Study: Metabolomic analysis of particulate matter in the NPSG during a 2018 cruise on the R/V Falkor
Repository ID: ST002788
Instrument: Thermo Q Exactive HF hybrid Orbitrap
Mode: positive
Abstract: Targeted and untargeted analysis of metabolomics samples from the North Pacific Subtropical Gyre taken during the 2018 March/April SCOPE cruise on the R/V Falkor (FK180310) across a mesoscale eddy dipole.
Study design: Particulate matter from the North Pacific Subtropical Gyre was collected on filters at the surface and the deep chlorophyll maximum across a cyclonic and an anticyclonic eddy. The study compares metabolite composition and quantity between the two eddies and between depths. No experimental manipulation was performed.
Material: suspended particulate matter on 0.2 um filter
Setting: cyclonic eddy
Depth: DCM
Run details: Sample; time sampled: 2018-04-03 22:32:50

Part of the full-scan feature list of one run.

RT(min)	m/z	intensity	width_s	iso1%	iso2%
14.10	165.114	3.9e4	16	-	-
14.10	105.066	3.8e4	18	-	-
14.10	103.051	3.7e4	8	-	-
14.10	240.123	3.6e4	7	-	-
14.10	117.103	3.1e4	11	-	-
14.10	260.186	3.0e4	9	-	-
14.11	290.196	7.2e4	261	-	-
14.11	281.920	5.5e4	80	-	-
14.11	442.884	5.1e4	33	-	-
14.11	382.244	4.9e4	119	-	-
14.11	225.980	3.2e4	23	-	-
14.13	299.981	4.9e4	82	-	-
14.13	222.149	3.1e4	13	-	-
14.14	236.150	3.8e4	13	-	-
14.16	195.025	7.1e4	44	-	-
14.16	286.165	2.9e4	8	-	-
14.17	308.207	3.4e4	16	-	-
14.17	167.068	3.0e4	15	-	-
14.17	122.105	2.9e4	11	-	-
14.21	278.212	3.7e4	5	-	-
14.21	147.081	3.5e4	6	-	-
14.21	115.095	3.0e4	7	-	-
14.22	189.160	7.3e4	29	-	-
14.22	348.968	7.2e4	95	-	-
14.22	149.060	5.0e4	377	-	-
14.22	199.181	2.9e4	6	-	-
14.24	284.004	9.8e4	103	-	-
14.24	242.977	8.1e4	119	-	-
14.24	258.955	6.1e4	109	-	-
14.24	344.916	4.3e4	58	-	-
14.24	138.028	3.9e4	18	-	-
14.24	145.935	3.1e4	10	-	-
14.24	117.103	3.0e4	7	-	-
14.24	128.107	2.7e4	10	-	-
14.25	196.134	4.2e4	57	-	-
14.25	304.212	4.1e4	70	-	-
14.25	410.239	3.6e4	6	-	-
14.28	83.086	3.3e4	16	-	-
14.28	84.045	2.9e4	13	-	-
14.30	260.988	3.4e4	11	-	-
